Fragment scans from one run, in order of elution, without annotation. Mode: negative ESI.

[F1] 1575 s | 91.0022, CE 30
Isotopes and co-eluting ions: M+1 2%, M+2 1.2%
# mz	intensity
72.9916	10000
73.2906	5898
72.5371	5742
84.2812	5269
67.1158	5254
68.8168	5063
54.2707	4971
74.5084	4880
79.6534	4714

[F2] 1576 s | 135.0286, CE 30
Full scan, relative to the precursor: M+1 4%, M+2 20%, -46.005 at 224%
# mz	intensity
87.0075	10000
72.0915	9628
110.0146	5857
106.9059	5639
95.0359	5467
74.9717	5144

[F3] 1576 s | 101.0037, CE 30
# mz	intensity
101.0035	10000
72.2054	665
57.7354	629
62.5313	618

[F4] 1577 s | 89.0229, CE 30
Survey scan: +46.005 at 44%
# mz	intensity
89.0233	10000
59.0125	886
60.9915	760
58.0534	532

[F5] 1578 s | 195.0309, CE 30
# mz	intensity
160.8403	10000
89.0033	428
130.9908	409

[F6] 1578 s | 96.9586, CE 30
# mz	intensity
96.9584	10000
78.9574	4121
79.9555	415

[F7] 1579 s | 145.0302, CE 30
# mz	intensity
145.0300	10000
87.0244	2659
101.0036	1997
100.0068	832
61.0191	604

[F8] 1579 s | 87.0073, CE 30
# mz	intensity
87.0075	10000
72.9662	2776
72.4382	2371

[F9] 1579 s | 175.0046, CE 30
# mz	intensity
146.9593	10000
101.0036	4529
146.0259	3447
100.0077	2441
145.0286	1864
72.9917	1611
130.9422	967
118.9648	885
75.0073	751

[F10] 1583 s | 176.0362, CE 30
# mz	intensity
101.0035	10000
146.0257	6382
100.0077	2800
133.0309	1323
146.9607	1307
176.0341	1032
131.0147	763
145.0286	761
78.9573	759
132.0338	551
174.0090	429
72.9916	406

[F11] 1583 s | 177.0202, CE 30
# mz	intensity
101.0036	10000
146.0259	3743
175.0040	1793
133.0296	1522
100.0077	1135
78.9575	966
141.8673	921
131.0153	630

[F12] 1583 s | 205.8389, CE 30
# mz	intensity
157.8621	10000
125.8718	7461
161.8489	4321
160.8405	3455
131.0137	1493
176.9703	1177
176.0361	1039
101.0036	903
158.9608	873
75.0074	872
162.9819	783
72.9916	687
202.9271	606
130.0181	590
205.8398	564
160.9525	523
175.0412	485
117.0353	476
122.8932	443

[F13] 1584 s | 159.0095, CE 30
# mz	intensity
159.0102	10000
101.0036	1731
100.0076	549
130.9819	460
71.9773	147
114.9874	136
116.0022	121
86.9921	120
60.9400	86
141.8672	86
85.0646	83

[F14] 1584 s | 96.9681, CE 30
# mz	intensity
78.9574	10000
79.9556	943

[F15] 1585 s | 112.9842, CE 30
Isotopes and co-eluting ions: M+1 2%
# mz	intensity
68.9943	10000
112.9848	461

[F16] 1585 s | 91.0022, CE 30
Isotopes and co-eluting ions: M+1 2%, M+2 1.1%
# mz	intensity
71.2564	10000
72.9916	5615
85.6442	4246
85.4506	3870
61.0761	3789
67.4771	3762
59.8345	3716
84.6014	3708
71.5626	3701
80.7316	3298

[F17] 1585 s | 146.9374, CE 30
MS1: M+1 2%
# mz	intensity
102.9472	10000
87.9238	4453
111.0296	2489
99.0799	2448
110.0124	2325

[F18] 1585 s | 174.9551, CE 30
# mz	intensity
146.9594	10000
101.0036	3857
130.9427	2925
146.0258	2869
100.0078	1915
72.9917	1440
145.0285	1417
75.0075	794
118.9647	779

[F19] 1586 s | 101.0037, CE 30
# mz	intensity
101.0035	10000
72.0915	1163
57.0329	812
84.0797	730
85.0274	687

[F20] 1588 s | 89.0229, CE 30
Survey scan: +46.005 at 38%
# mz	intensity
89.0232	10000
60.9915	1340
72.6133	601

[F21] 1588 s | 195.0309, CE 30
# mz	intensity
160.8403	10000
89.0034	588
92.9273	581
130.9911	542

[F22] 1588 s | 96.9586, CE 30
# mz	intensity
96.9584	10000
78.9574	4368
79.9557	389

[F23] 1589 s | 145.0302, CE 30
# mz	intensity
145.0304	10000
87.0244	2847
101.0036	2471
100.0078	770
50.9808	765
65.9794	692

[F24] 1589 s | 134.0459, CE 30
# mz	intensity
134.0464	10000
107.0350	1099
72.9662	965
75.0074	666
58.0173	616
89.0799	604
62.9755	581

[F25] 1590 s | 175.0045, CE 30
# mz	intensity
146.9593	10000
101.0037	4543
146.0259	3560
130.9427	3042
100.0079	2350
145.0284	1462
72.9918	1130
118.9650	859
75.0074	636
103.9190	482

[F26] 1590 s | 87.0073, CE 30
# mz	intensity
87.0075	10000
82.9096	2600

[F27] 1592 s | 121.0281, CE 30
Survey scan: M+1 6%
# mz	intensity
121.0280	10000
67.6351	514
69.9332	494
79.1621	486
62.9916	481
86.1585	450

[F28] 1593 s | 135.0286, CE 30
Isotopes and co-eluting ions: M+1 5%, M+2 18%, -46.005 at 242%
# mz	intensity
135.0295	10000
75.0074	9455
68.9160	7758
88.9962	7586
84.8684	7108

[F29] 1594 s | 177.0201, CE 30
# mz	intensity
101.0036	10000
146.0259	3142
175.0042	1754
133.0293	1602
78.9576	1381
100.0077	1060
141.8670	988
177.0196	743
131.0152	600
158.9247	433

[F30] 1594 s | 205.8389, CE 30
# mz	intensity
157.8621	10000
125.8719	7441
161.8492	5049
160.8404	3271
131.0139	2073
176.9703	1456
101.0036	1414
159.0084	1349
176.0361	1316
72.9916	1187
162.9819	951
75.0074	873
130.0166	692
117.0353	645
202.9271	528
205.8398	478
105.9954	439
55.8901	432

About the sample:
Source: Homo sapiens
Instrument: Agilent 6545 QTOF
Sample: strain: MDA-MB-231; material: breast cancer cells; genotype: control (empty vector); extract: 80% methanol; chromatography: Reversed phase; Agilent InfityLab Poroshell 120 SB-C18 (100 x 2.1mm, 2.7um)
Study: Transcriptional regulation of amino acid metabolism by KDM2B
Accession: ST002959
